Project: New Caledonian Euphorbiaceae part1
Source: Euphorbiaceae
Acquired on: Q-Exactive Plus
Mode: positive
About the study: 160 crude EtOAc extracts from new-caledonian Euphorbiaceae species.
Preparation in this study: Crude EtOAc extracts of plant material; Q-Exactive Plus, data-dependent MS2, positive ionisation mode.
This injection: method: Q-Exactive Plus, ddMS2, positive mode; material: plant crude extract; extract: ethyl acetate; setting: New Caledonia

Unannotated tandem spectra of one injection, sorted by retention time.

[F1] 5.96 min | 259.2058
peak_list:
- [259.206, 9999]
- [105.070, 5034]
- [161.132, 4367]
- [147.117, 4167]
- [241.195, 3776]
- [171.117, 3579]
- [157.101, 3437]
- [119.086, 3300]
- [133.101, 3120]
- [143.086, 2778]

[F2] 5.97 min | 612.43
peak_list:
- [317.209, 9999]
- [335.207, 8788]
- [336.209, 4443]
- [318.213, 3198]
- [353.217, 2690]
- [337.205, 1493]
- [354.220, 1357]
- [595.393, 1047]
- [355.212, 601]

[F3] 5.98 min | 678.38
peak_list:
- [515.319, 9999]
- [678.375, 6230]
- [516.322, 4606]
- [347.094, 619]
- [517.325, 525]

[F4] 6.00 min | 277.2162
peak_list:
- [93.070, 9999]
- [67.055, 7026]
- [81.070, 6943]
- [107.086, 6479]
- [79.055, 5527]
- [81.034, 5190]
- [95.049, 4995]
- [69.070, 4992]
- [95.086, 4580]
- [277.216, 3972]

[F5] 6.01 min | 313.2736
peak_list:
- [57.071, 9999]
- [71.086, 7406]
- [85.102, 4087]
- [95.086, 3938]
- [57.034, 3198]
- [81.070, 2553]
- [109.101, 1979]
- [83.086, 1929]
- [69.070, 1904]
- [67.055, 1339]

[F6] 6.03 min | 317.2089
peak_list:
- [317.208, 9999]
- [121.101, 330]
- [95.086, 327]
- [98.138, 310]
- [109.102, 308]
- [157.102, 306]
- [181.058, 276]
- [106.086, 252]
- [63.975, 242]
- [50.931, 221]

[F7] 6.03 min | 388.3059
peak_list:
- [132.066, 9999]
- [86.060, 4536]
- [58.066, 1500]
- [102.055, 836]
- [130.050, 450]
- [88.040, 391]
- [104.071, 352]
- [133.069, 346]

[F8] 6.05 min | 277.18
peak_list:
- [93.070, 9999]
- [81.070, 5722]
- [107.086, 5615]
- [79.055, 5458]
- [137.060, 5034]
- [67.055, 4089]
- [69.070, 3540]
- [121.101, 3474]
- [95.086, 3054]
- [105.070, 2773]

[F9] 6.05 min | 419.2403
peak_list:
- [317.172, 9999]
- [318.175, 4316]
- [137.060, 1842]
- [335.182, 797]
- [319.177, 441]
- [138.063, 397]
- [277.141, 377]
- [336.187, 345]

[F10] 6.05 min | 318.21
peak_list:
- [318.212, 9999]
- [81.070, 1160]
- [93.070, 932]
- [77.945, 770]
- [66.897, 713]

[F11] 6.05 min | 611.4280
peak_list:
- [317.209, 9999]
- [335.207, 9291]
- [353.217, 2946]
- [351.185, 2231]
- [336.210, 2090]
- [318.212, 1064]
- [333.174, 415]
- [352.189, 320]

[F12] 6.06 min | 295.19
peak_list:
- [151.112, 9999]
- [95.050, 7792]
- [93.070, 7665]
- [81.070, 7338]
- [69.071, 6713]
- [107.086, 6376]
- [67.055, 5468]
- [133.101, 4885]
- [81.034, 4870]
- [79.055, 4519]

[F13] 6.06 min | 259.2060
peak_list:
- [161.132, 9999]
- [105.070, 8588]
- [259.206, 7021]
- [147.117, 6640]
- [143.086, 6508]
- [173.133, 5732]
- [185.133, 4931]
- [241.195, 4636]
- [131.086, 4306]
- [199.148, 4126]

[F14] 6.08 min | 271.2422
peak_list:
- [271.242, 9999]
- [95.086, 5258]
- [109.101, 4697]
- [147.117, 4626]
- [81.070, 4299]
- [215.179, 4228]
- [107.086, 3901]
- [121.101, 3579]
- [123.117, 3257]
- [201.164, 3244]

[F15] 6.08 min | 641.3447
peak_list:
- [641.345, 9999]
- [341.172, 6562]
- [342.176, 724]

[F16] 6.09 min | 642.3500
peak_list:
- [341.172, 9999]
- [642.348, 9037]
- [342.176, 3115]

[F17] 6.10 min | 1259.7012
peak_list:
- [641.345, 9999]
- [642.348, 2112]
- [341.172, 1799]

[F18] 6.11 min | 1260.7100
peak_list:
- [641.345, 9999]
- [642.348, 5825]
- [341.172, 2265]
- [643.351, 776]
- [342.176, 549]

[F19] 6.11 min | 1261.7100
peak_list:
- [642.349, 9999]
- [641.346, 7612]
- [643.351, 3225]
- [341.173, 2480]
- [342.176, 1100]

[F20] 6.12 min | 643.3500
peak_list:
- [643.352, 9999]
- [342.176, 7782]
- [341.173, 7349]
- [343.179, 2160]

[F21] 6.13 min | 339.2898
peak_list:
- [69.071, 9999]
- [83.086, 8534]
- [95.086, 7328]
- [81.070, 5703]
- [97.102, 5400]
- [55.055, 5102]
- [57.071, 4323]
- [67.055, 3982]
- [57.034, 3894]
- [109.101, 3454]

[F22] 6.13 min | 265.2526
peak_list:
- [69.071, 9999]
- [95.086, 9877]
- [83.086, 9355]
- [121.101, 8822]
- [81.070, 8368]
- [97.102, 6806]
- [135.117, 6576]
- [67.055, 6010]
- [109.101, 5087]
- [55.055, 3942]

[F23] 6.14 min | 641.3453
peak_list:
- [641.345, 9999]
- [341.173, 6733]
- [342.176, 843]

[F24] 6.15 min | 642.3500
peak_list:
- [341.172, 9999]
- [642.348, 8914]
- [342.175, 2615]

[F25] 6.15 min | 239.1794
peak_list:
- [169.101, 9999]
- [183.117, 8764]
- [239.179, 7221]
- [197.132, 6059]
- [131.086, 5161]
- [145.101, 4238]
- [155.085, 3413]
- [95.086, 3349]
- [157.101, 2488]
- [109.101, 2384]

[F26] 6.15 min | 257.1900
peak_list:
- [171.117, 9999]
- [169.101, 4777]
- [145.101, 4775]
- [183.117, 3379]
- [131.086, 2829]
- [83.086, 2341]
- [239.179, 2209]
- [157.101, 2189]
- [173.132, 1640]
- [55.055, 1600]

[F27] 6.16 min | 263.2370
peak_list:
- [81.070, 9999]
- [95.086, 9657]
- [67.055, 6386]
- [109.101, 6113]
- [123.117, 2793]
- [121.101, 2351]
- [263.237, 2308]
- [245.226, 2213]
- [83.086, 2168]
- [69.071, 1999]

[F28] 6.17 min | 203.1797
peak_list:
- [203.179, 9999]
- [95.086, 4809]
- [147.117, 4616]
- [109.101, 3828]
- [107.086, 3022]
- [133.101, 2392]
- [119.086, 2214]
- [105.070, 2201]
- [161.132, 1915]
- [81.070, 1872]

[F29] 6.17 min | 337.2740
peak_list:
- [95.086, 9999]
- [81.070, 9823]
- [67.055, 6498]
- [109.101, 6323]
- [69.070, 5624]
- [83.086, 4333]
- [57.034, 2937]
- [55.055, 2893]
- [123.117, 2688]
- [93.070, 2685]

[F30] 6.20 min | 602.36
peak_list:
- [261.148, 9999]
- [262.152, 2422]
- [225.127, 1999]
- [267.138, 1689]
- [183.117, 954]
- [199.112, 765]
- [157.101, 611]
- [185.096, 573]
- [468.302, 544]
- [165.127, 475]

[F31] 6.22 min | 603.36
peak_list:
- [261.148, 9999]
- [262.152, 8446]
- [225.127, 1836]
- [268.141, 1714]
- [226.131, 1608]
- [267.138, 1604]
- [263.155, 1359]
- [183.117, 1019]
- [184.120, 893]
- [469.307, 857]

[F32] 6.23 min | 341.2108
peak_list:
- [267.138, 9999]
- [225.127, 5932]
- [283.263, 3401]
- [118.967, 2076]
- [267.173, 2014]
- [176.985, 1654]
- [268.141, 1398]
- [175.006, 1324]
- [191.001, 1305]
- [179.001, 1169]

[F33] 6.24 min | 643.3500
peak_list:
- [643.350, 9999]
- [324.165, 3629]
- [323.162, 3098]
- [341.172, 1858]
- [342.176, 1790]
- [325.170, 593]
- [253.121, 507]
- [254.125, 472]
- [382.208, 469]
- [261.149, 397]

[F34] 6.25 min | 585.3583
peak_list:
- [261.149, 9999]
- [285.185, 8388]
- [286.188, 1006]
- [267.175, 995]
- [262.152, 961]
- [213.128, 598]
- [109.101, 497]
- [173.096, 485]
- [95.086, 472]
- [185.097, 395]

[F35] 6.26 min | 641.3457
peak_list:
- [641.345, 9999]
- [323.162, 1979]
- [341.173, 1395]
- [381.204, 312]
- [253.120, 186]
- [324.166, 174]
- [342.176, 134]
- [323.196, 123]
- [133.065, 108]
- [119.086, 101]

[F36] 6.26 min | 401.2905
peak_list:
- [57.071, 9999]
- [71.086, 9179]
- [97.029, 8359]
- [95.086, 7128]
- [85.102, 6357]
- [81.070, 4165]
- [109.102, 3462]
- [83.086, 3308]
- [69.071, 1994]
- [97.102, 1994]

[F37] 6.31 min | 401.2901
peak_list:
- [57.071, 9999]
- [95.086, 8554]
- [71.086, 8202]
- [97.029, 7597]
- [81.070, 5717]
- [85.102, 5405]
- [109.101, 5371]
- [283.263, 5043]
- [83.086, 4004]
- [69.071, 2793]

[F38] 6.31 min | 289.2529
peak_list:
- [123.117, 9999]
- [109.102, 9848]
- [149.133, 8979]
- [289.252, 8651]
- [81.070, 8163]
- [93.070, 7470]
- [95.086, 7387]
- [135.117, 6918]
- [107.086, 6523]
- [133.101, 6118]

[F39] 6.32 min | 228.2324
peak_list:
- [228.232, 9999]
- [88.076, 1791]
- [102.092, 1025]
- [57.071, 707]
- [74.061, 398]
- [116.107, 384]
- [71.086, 296]
- [69.071, 221]
- [95.086, 153]
- [109.101, 150]

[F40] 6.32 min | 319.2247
peak_list:
- [319.225, 9999]
- [95.086, 695]
- [60.045, 692]
- [135.117, 659]
- [132.963, 624]
- [249.187, 613]

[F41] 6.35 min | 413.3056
peak_list:
- [133.101, 9999]
- [175.112, 9311]
- [105.034, 9252]
- [163.112, 8232]
- [193.122, 7323]
- [147.117, 6830]
- [395.294, 5995]
- [121.101, 5541]
- [177.127, 5458]
- [95.086, 5126]

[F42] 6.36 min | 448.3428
peak_list:
- [195.138, 9999]
- [121.101, 8529]
- [135.117, 8236]
- [95.086, 7236]
- [177.127, 6865]
- [107.086, 6425]
- [147.117, 5458]
- [109.102, 5390]
- [133.101, 4875]
- [181.122, 4770]

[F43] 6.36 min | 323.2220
peak_list:
- [179.107, 9999]
- [133.101, 5488]
- [161.096, 4987]
- [107.086, 4763]
- [135.117, 3081]
- [93.070, 2683]
- [121.065, 1185]
- [81.070, 1113]
- [95.086, 1022]
- [109.102, 964]

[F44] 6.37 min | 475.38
peak_list:
- [236.149, 9999]
- [237.152, 1748]
- [144.102, 1145]
- [58.066, 1020]
- [456.368, 690]
- [475.382, 594]
- [60.081, 444]
- [57.071, 443]
- [457.371, 425]
- [95.086, 344]

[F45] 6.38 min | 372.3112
peak_list:
- [98.060, 9999]
- [354.300, 8666]
- [306.279, 7148]
- [84.045, 6742]
- [324.289, 6025]
- [116.071, 5351]
- [88.076, 3037]
- [86.060, 2754]
- [355.304, 1656]
- [102.055, 1340]

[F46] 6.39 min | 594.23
peak_list:
- [269.117, 9999]
- [297.112, 7934]
- [298.119, 5712]
- [255.101, 1911]
- [309.112, 714]
- [241.122, 675]
- [299.124, 654]
- [270.121, 519]
- [283.096, 399]

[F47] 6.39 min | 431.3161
peak_list:
- [121.101, 9999]
- [135.117, 8656]
- [107.086, 8627]
- [95.086, 7968]
- [147.117, 7616]
- [109.101, 6923]
- [133.101, 6489]
- [81.070, 4836]
- [177.127, 4826]
- [93.070, 4455]

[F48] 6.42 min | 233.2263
peak_list:
- [121.101, 9999]
- [135.117, 8266]
- [81.070, 6962]
- [95.086, 5922]
- [67.055, 5825]
- [93.070, 4072]
- [107.086, 3093]
- [233.226, 2754]
- [149.132, 2431]
- [79.055, 2326]

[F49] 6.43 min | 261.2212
peak_list:
- [261.221, 9999]
- [243.210, 8993]
- [95.086, 8378]
- [121.101, 8100]
- [81.070, 8046]
- [93.070, 7465]
- [135.117, 6620]
- [107.086, 5854]
- [67.055, 5478]
- [149.132, 4528]

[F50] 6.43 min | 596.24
peak_list:
- [269.117, 9999]
- [298.118, 4284]
- [297.112, 4065]
- [270.120, 3232]
- [299.123, 1579]
- [255.101, 1389]
- [241.122, 1240]
- [309.112, 562]
- [256.105, 505]
- [265.085, 495]

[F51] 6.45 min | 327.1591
peak_list:
- [296.141, 9999]
- [312.135, 5781]
- [281.117, 1841]
- [327.159, 1588]
- [297.111, 1557]
- [297.144, 1488]
- [311.128, 936]
- [313.139, 892]
- [283.133, 743]
- [253.121, 387]

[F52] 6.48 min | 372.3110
peak_list:
- [116.071, 9999]
- [98.060, 7895]
- [88.076, 7665]
- [354.300, 5537]
- [306.279, 4375]
- [84.045, 4155]
- [324.289, 3598]
- [86.060, 2590]
- [70.066, 1161]
- [355.303, 1139]

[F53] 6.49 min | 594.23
peak_list:
- [255.101, 9999]
- [312.135, 7353]
- [283.097, 6576]
- [269.117, 3637]
- [311.128, 1390]
- [313.140, 1058]
- [227.106, 888]
- [283.132, 858]
- [297.112, 752]
- [284.100, 693]

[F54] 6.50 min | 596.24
peak_list:
- [255.101, 9999]
- [312.135, 2783]
- [256.105, 2697]
- [283.096, 2149]
- [269.117, 1781]
- [313.139, 1693]
- [227.106, 1532]
- [311.127, 1467]
- [284.100, 1199]
- [283.132, 1008]

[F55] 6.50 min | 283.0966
peak_list:
- [255.101, 9999]
- [283.097, 2800]
- [240.078, 2700]
- [256.105, 1149]
- [241.082, 308]

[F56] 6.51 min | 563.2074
peak_list:
- [295.096, 9999]
- [269.117, 6171]
- [255.101, 5410]
- [241.122, 3701]
- [283.096, 2004]
- [281.117, 1878]
- [267.101, 1326]
- [253.122, 1188]
- [296.100, 1061]
- [256.106, 772]

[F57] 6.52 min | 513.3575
peak_list:
- [201.164, 9999]
- [189.164, 6601]
- [187.148, 6078]
- [175.148, 4797]
- [107.086, 4563]
- [119.086, 4531]
- [95.086, 4450]
- [121.101, 4301]
- [133.101, 4299]
- [109.102, 3418]

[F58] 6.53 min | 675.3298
peak_list:
- [357.146, 9999]
- [675.326, 1709]
- [358.149, 1188]
- [81.070, 495]
- [109.102, 382]
- [633.894, 367]
- [417.758, 361]
- [80.009, 356]
- [168.981, 354]
- [184.073, 322]

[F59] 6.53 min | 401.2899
peak_list:
- [57.071, 9999]
- [71.086, 8168]
- [95.086, 6616]
- [85.102, 5244]
- [81.070, 4284]
- [83.086, 3484]
- [109.101, 3200]
- [81.034, 2469]
- [69.071, 2189]
- [67.055, 2146]

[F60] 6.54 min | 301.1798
peak_list:
- [185.096, 9999]
- [227.143, 5014]
- [227.107, 4553]
- [121.065, 3044]
- [55.055, 2956]
- [115.076, 2856]
- [171.080, 2702]
- [173.096, 2654]
- [60.045, 2237]
- [225.127, 2213]

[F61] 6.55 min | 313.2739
peak_list:
- [57.071, 9999]
- [71.086, 8217]
- [85.102, 4487]
- [95.086, 3872]
- [57.034, 3252]
- [81.070, 2585]
- [109.101, 1966]
- [69.070, 1932]
- [83.086, 1841]
- [67.055, 1528]

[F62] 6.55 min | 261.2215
peak_list:
- [93.070, 9999]
- [121.101, 9071]
- [135.117, 8422]
- [107.086, 8178]
- [81.070, 7543]
- [95.086, 7084]
- [261.221, 6669]
- [149.132, 6259]
- [79.055, 5458]
- [243.211, 5361]

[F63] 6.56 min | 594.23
peak_list:
- [255.102, 9999]
- [312.136, 9403]
- [283.097, 8134]
- [269.117, 4665]
- [311.128, 2384]
- [283.132, 1294]
- [313.140, 1159]
- [227.107, 929]
- [297.112, 878]
- [284.101, 810]

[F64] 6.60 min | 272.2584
peak_list:
- [69.070, 9999]
- [83.086, 8676]
- [57.071, 5976]
- [97.102, 5947]
- [55.055, 3564]
- [71.086, 3549]
- [95.086, 3376]
- [81.070, 3120]
- [100.076, 1976]
- [121.101, 1959]

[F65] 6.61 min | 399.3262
peak_list:
- [95.086, 9999]
- [135.117, 4912]
- [191.179, 4904]
- [121.101, 4709]
- [149.132, 3999]
- [109.101, 3901]
- [81.070, 3239]
- [107.086, 3149]
- [147.117, 2597]
- [311.294, 2170]

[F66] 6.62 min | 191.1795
peak_list:
- [191.179, 9999]
- [121.101, 8027]
- [135.117, 6835]
- [95.086, 6728]
- [107.086, 4006]
- [109.101, 3884]
- [69.070, 2263]
- [149.132, 2237]
- [93.070, 2182]
- [83.086, 1626]

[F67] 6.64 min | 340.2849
peak_list:
- [298.274, 9999]
- [60.045, 3916]
- [280.264, 3298]
- [69.071, 2903]
- [83.086, 2583]
- [86.061, 2208]
- [97.102, 1997]
- [95.086, 1983]
- [81.070, 1929]
- [114.128, 1413]

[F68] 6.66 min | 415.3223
peak_list:
- [95.086, 9999]
- [191.143, 8915]
- [135.117, 6440]
- [109.101, 6323]
- [121.101, 6010]
- [173.132, 5790]
- [149.132, 5595]
- [159.117, 5556]
- [177.127, 5327]
- [81.070, 4870]

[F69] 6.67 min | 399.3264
peak_list:
- [95.086, 9999]
- [135.117, 6542]
- [121.101, 5800]
- [109.101, 5000]
- [191.180, 4987]
- [81.070, 4614]
- [149.133, 4611]
- [107.086, 3574]
- [147.117, 3484]
- [119.086, 2766]

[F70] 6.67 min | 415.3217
peak_list:
- [95.086, 9999]
- [191.143, 9159]
- [135.117, 7592]
- [121.101, 6708]
- [109.101, 6215]
- [173.133, 6078]
- [149.133, 5981]
- [159.117, 5546]
- [107.086, 5493]
- [147.117, 5268]

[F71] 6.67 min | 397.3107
peak_list:
- [191.143, 9999]
- [159.117, 6664]
- [173.132, 6357]
- [147.117, 5454]
- [95.086, 4736]
- [121.101, 4321]
- [107.086, 3784]
- [133.101, 3667]
- [145.101, 3501]
- [189.164, 3364]

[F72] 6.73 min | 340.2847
peak_list:
- [298.274, 9999]
- [57.071, 5620]
- [71.086, 4292]
- [280.263, 4165]
- [60.045, 4062]
- [95.086, 3164]
- [83.086, 3086]
- [69.070, 2917]
- [81.070, 2712]
- [85.102, 2461]

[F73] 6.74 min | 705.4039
peak_list:
- [705.403, 9999]
- [543.350, 8983]
- [544.354, 1592]
- [347.094, 453]

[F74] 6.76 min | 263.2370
peak_list:
- [95.086, 9999]
- [81.070, 9081]
- [109.101, 6537]
- [67.055, 5903]
- [123.117, 3047]
- [263.237, 2871]
- [245.226, 2531]
- [93.070, 2240]
- [121.101, 2107]
- [133.101, 1953]

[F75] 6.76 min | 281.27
peak_list:
- [95.086, 9999]
- [81.070, 8774]
- [69.070, 7074]
- [83.086, 6367]
- [109.101, 6210]
- [67.055, 4958]
- [97.101, 4802]
- [57.071, 3049]
- [55.055, 3047]
- [123.117, 2993]

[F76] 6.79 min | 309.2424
peak_list:
- [71.086, 9999]
- [179.143, 7406]
- [93.070, 7206]
- [81.070, 5219]
- [99.081, 5122]
- [107.086, 4545]
- [135.117, 4018]
- [95.086, 3925]
- [121.101, 3667]
- [79.055, 3342]

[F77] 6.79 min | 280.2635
peak_list:
- [81.070, 9999]
- [95.086, 9472]
- [67.055, 6991]
- [109.101, 4716]
- [69.070, 4191]
- [83.086, 3654]
- [97.102, 2455]
- [123.117, 2350]
- [55.055, 1816]
- [93.070, 1715]

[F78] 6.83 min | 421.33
peak_list:
- [81.070, 9999]
- [95.086, 9506]
- [109.101, 8461]
- [107.086, 7016]
- [67.055, 6655]
- [121.101, 6313]
- [97.102, 5966]
- [93.070, 4975]
- [135.117, 4838]
- [159.117, 4580]

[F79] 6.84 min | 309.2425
peak_list:
- [71.086, 9999]
- [151.112, 9110]
- [93.070, 7280]
- [81.070, 6801]
- [67.055, 6010]
- [69.070, 5829]
- [107.086, 5722]
- [79.055, 4689]
- [95.086, 4638]
- [99.081, 4526]

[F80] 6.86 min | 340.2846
peak_list:
- [280.263, 9999]
- [62.061, 1420]
- [281.267, 1232]
- [87.044, 715]
- [104.071, 573]
- [98.060, 436]
- [95.086, 391]
- [86.060, 371]
- [81.070, 336]
- [69.070, 335]

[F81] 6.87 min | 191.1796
peak_list:
- [191.179, 9999]
- [121.101, 7392]
- [95.086, 6181]
- [135.117, 6147]
- [109.102, 3874]
- [107.086, 3779]
- [69.071, 2419]
- [93.070, 2015]
- [149.133, 1610]
- [83.086, 1235]

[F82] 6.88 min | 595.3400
peak_list:
- [449.235, 9999]
- [450.238, 2165]
- [531.297, 1947]
- [116.972, 1897]
- [294.076, 1805]
- [467.288, 1780]
- [447.220, 1374]
- [432.196, 1307]
- [492.277, 1221]
- [469.261, 1214]

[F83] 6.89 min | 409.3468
peak_list:
- [215.179, 9999]
- [409.347, 8725]
- [187.148, 7358]
- [95.086, 6991]
- [105.070, 6230]
- [175.148, 6176]
- [185.132, 5820]
- [109.101, 5400]
- [201.164, 5214]
- [107.086, 4687]

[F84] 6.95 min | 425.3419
peak_list:
- [95.086, 9999]
- [81.070, 5165]
- [109.101, 4753]
- [137.132, 4253]
- [121.101, 3659]
- [107.086, 3435]
- [425.340, 3169]
- [201.164, 3125]
- [135.117, 3037]
- [123.117, 2944]

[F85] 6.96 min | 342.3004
peak_list:
- [86.060, 9999]
- [104.071, 2715]
- [87.044, 1335]
- [57.071, 792]
- [71.086, 570]
- [95.086, 408]
- [85.102, 367]

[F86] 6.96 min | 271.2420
peak_list:
- [271.242, 9999]
- [95.086, 7489]
- [109.101, 6103]
- [81.070, 4502]
- [107.086, 4438]
- [161.132, 4426]
- [121.101, 4206]
- [215.179, 4013]
- [149.132, 3806]
- [175.148, 3371]

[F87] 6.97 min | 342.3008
peak_list:
- [86.061, 9999]
- [104.071, 2541]
- [87.045, 1344]
- [57.071, 989]
- [87.064, 860]
- [71.086, 838]
- [95.086, 601]
- [85.102, 463]
- [81.070, 368]
- [69.034, 352]

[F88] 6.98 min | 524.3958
peak_list:
- [81.070, 9999]
- [93.070, 9618]
- [107.086, 8393]
- [69.071, 7900]
- [95.086, 7104]
- [67.055, 6435]
- [109.102, 6420]
- [105.070, 5185]
- [119.086, 4514]
- [79.055, 3945]

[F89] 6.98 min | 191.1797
peak_list:
- [191.180, 9999]
- [121.102, 7109]
- [95.086, 6777]
- [135.117, 6269]
- [107.086, 3730]
- [109.102, 3252]
- [69.071, 2495]
- [93.070, 2016]
- [149.133, 1763]
- [83.086, 1335]

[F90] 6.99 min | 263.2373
peak_list:
- [81.070, 9999]
- [95.086, 9042]
- [67.055, 7079]
- [109.102, 5361]
- [123.117, 2658]
- [83.086, 2213]
- [121.102, 2140]
- [69.071, 2114]
- [93.070, 2109]
- [263.237, 2048]

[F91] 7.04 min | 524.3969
peak_list:
- [81.071, 9999]
- [93.071, 7270]
- [107.086, 6747]
- [95.086, 6357]
- [69.071, 4904]
- [67.055, 4606]
- [79.055, 4480]
- [109.102, 4165]
- [105.071, 3911]
- [119.086, 3459]

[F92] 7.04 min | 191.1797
peak_list:
- [191.180, 9999]
- [121.101, 9320]
- [95.086, 7968]
- [135.117, 7651]
- [107.086, 4646]
- [109.102, 4514]
- [69.071, 2922]
- [93.070, 2583]
- [149.133, 1979]
- [81.070, 1815]

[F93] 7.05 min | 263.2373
peak_list:
- [95.086, 9999]
- [81.070, 9560]
- [67.055, 6601]
- [109.102, 6025]
- [121.101, 2837]
- [93.070, 2666]
- [123.117, 2474]
- [263.237, 2441]
- [133.101, 2406]
- [69.071, 2309]

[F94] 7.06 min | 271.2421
peak_list:
- [271.242, 9999]
- [95.086, 6205]
- [109.102, 5844]
- [107.086, 4819]
- [81.070, 4748]
- [215.180, 4157]
- [121.101, 4138]
- [161.133, 4079]
- [175.148, 3769]
- [149.133, 3530]

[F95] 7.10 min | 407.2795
peak_list:
- [81.070, 9999]
- [95.086, 7983]
- [67.055, 6855]
- [93.070, 6035]
- [109.101, 5175]
- [81.034, 5151]
- [107.086, 5112]
- [105.070, 4416]
- [119.086, 4340]
- [121.101, 4274]

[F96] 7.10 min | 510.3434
peak_list:
- [110.060, 9999]
- [194.191, 9574]
- [510.343, 8193]
- [109.102, 5390]
- [67.055, 2898]
- [95.086, 2563]
- [81.070, 2510]
- [86.061, 2202]
- [128.071, 2077]
- [492.334, 2010]

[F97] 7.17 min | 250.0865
peak_list:
- [232.076, 9999]
- [105.034, 4658]
- [204.081, 4069]
- [250.085, 1540]
- [233.079, 1324]
- [91.058, 865]
- [73.047, 648]
- [222.090, 493]
- [95.086, 484]
- [205.085, 477]

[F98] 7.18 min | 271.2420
peak_list:
- [271.242, 9999]
- [149.133, 8188]
- [109.101, 7460]
- [121.101, 6640]
- [95.086, 6484]
- [81.070, 5937]
- [215.179, 5165]
- [123.117, 5063]
- [161.133, 4917]
- [107.086, 4611]

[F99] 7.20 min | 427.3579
peak_list:
- [203.143, 9999]
- [135.117, 6083]
- [427.357, 6020]
- [95.086, 5976]
- [109.102, 5820]
- [69.071, 5268]
- [149.133, 4909]
- [123.117, 4345]
- [121.101, 3537]
- [163.148, 3444]

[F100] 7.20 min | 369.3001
peak_list:
- [95.086, 9999]
- [69.071, 9491]
- [83.086, 8559]
- [81.070, 8144]
- [67.055, 6161]
- [109.101, 6088]
- [97.102, 5541]
- [121.101, 5410]
- [55.055, 4770]
- [69.034, 4694]

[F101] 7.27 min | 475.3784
peak_list:
- [109.101, 9999]
- [95.086, 8920]
- [121.101, 8056]
- [107.086, 7509]
- [135.117, 7392]
- [81.070, 5834]
- [123.117, 5497]
- [161.132, 5346]
- [133.101, 5097]
- [149.133, 4585]

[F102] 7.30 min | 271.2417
peak_list:
- [271.242, 9999]
- [187.148, 8554]
- [135.117, 7856]
- [95.086, 7402]
- [215.179, 6723]
- [123.117, 6454]
- [81.070, 6244]
- [107.086, 5458]
- [133.101, 5444]
- [173.133, 5336]

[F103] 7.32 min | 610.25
peak_list:
- [269.117, 9999]
- [270.120, 3781]
- [297.112, 1998]
- [312.135, 1439]
- [241.122, 1411]
- [298.116, 1376]
- [313.139, 1211]
- [309.112, 537]
- [311.128, 470]
- [271.124, 453]

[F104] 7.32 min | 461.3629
peak_list:
- [95.086, 9999]
- [81.070, 8603]
- [109.101, 6884]
- [69.070, 6430]
- [165.091, 6352]
- [177.091, 6318]
- [83.086, 5517]
- [123.117, 4306]
- [57.071, 4050]
- [93.070, 3903]

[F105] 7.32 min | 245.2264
peak_list:
- [245.226, 9999]
- [189.164, 4802]
- [175.148, 4504]
- [163.148, 3825]
- [95.086, 3747]
- [109.101, 3381]
- [149.132, 3347]
- [161.132, 2929]
- [135.117, 2810]
- [121.101, 2776]

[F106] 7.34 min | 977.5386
peak_list:
- [341.173, 9999]
- [659.357, 1725]
- [342.176, 1157]
- [660.360, 436]
- [641.346, 428]

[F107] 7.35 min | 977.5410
peak_list:
- [341.173, 9999]
- [342.177, 2734]
- [659.357, 1412]
- [660.361, 934]
- [641.347, 372]

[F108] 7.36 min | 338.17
peak_list:
- [189.006, 9999]
- [174.990, 5488]
- [191.001, 5053]
- [185.011, 4128]
- [170.996, 3444]
- [176.986, 2988]
- [157.016, 2368]
- [203.022, 2334]
- [167.037, 2295]
- [187.007, 2285]

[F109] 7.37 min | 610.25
peak_list:
- [269.117, 9999]
- [270.121, 4367]
- [312.135, 4052]
- [297.112, 2842]
- [298.116, 2467]
- [313.139, 2191]
- [311.128, 2180]
- [241.122, 1466]
- [283.133, 1405]
- [271.124, 643]

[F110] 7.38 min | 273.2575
peak_list:
- [109.101, 9999]
- [95.086, 9799]
- [149.132, 8764]
- [81.070, 7421]
- [123.117, 7050]
- [121.101, 6904]
- [107.086, 6166]
- [135.117, 5659]
- [161.132, 5185]
- [163.148, 4677]

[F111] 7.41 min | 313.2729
peak_list:
- [57.070, 9999]
- [71.086, 7099]
- [85.101, 4665]
- [95.086, 3569]
- [57.034, 2976]
- [81.070, 2276]
- [83.086, 1946]
- [109.101, 1891]
- [69.070, 1402]
- [67.055, 1368]

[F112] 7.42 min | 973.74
peak_list:
- [498.363, 9999]
- [497.359, 8227]
- [499.366, 2641]

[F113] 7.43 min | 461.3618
peak_list:
- [95.086, 9999]
- [177.091, 8861]
- [81.070, 7944]
- [69.070, 7831]
- [109.101, 7455]
- [165.091, 7236]
- [83.086, 6069]
- [139.075, 6030]
- [137.060, 5078]
- [57.071, 4794]

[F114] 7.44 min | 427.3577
peak_list:
- [165.091, 9999]
- [69.071, 3838]
- [95.086, 1471]
- [83.086, 1388]
- [81.070, 1312]
- [205.122, 1229]
- [191.107, 1136]
- [109.102, 966]
- [57.071, 950]
- [97.102, 914]

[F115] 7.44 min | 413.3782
peak_list:
- [159.117, 9999]
- [95.086, 8432]
- [81.070, 8105]
- [69.070, 6245]
- [109.101, 5668]
- [133.101, 5490]
- [105.070, 5245]
- [173.132, 5134]
- [71.086, 4694]
- [147.117, 4649]

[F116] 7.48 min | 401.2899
peak_list:
- [57.071, 9999]
- [81.034, 7607]
- [71.086, 7348]
- [95.086, 5844]
- [69.034, 4689]
- [85.102, 4504]
- [109.029, 3608]
- [81.070, 3525]
- [85.029, 3408]
- [83.086, 2573]

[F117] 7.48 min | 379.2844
peak_list:
- [81.070, 9999]
- [95.086, 9096]
- [67.055, 7787]
- [109.101, 4240]
- [69.070, 2644]
- [93.070, 2488]
- [123.117, 1961]
- [83.086, 1938]
- [121.101, 1682]
- [55.055, 1637]

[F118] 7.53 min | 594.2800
peak_list:
- [533.257, 9999]
- [534.260, 6586]
- [594.282, 5854]
- [461.233, 1810]
- [460.227, 1504]
- [505.221, 850]
- [535.263, 776]
- [462.238, 712]
- [447.218, 528]
- [506.225, 479]
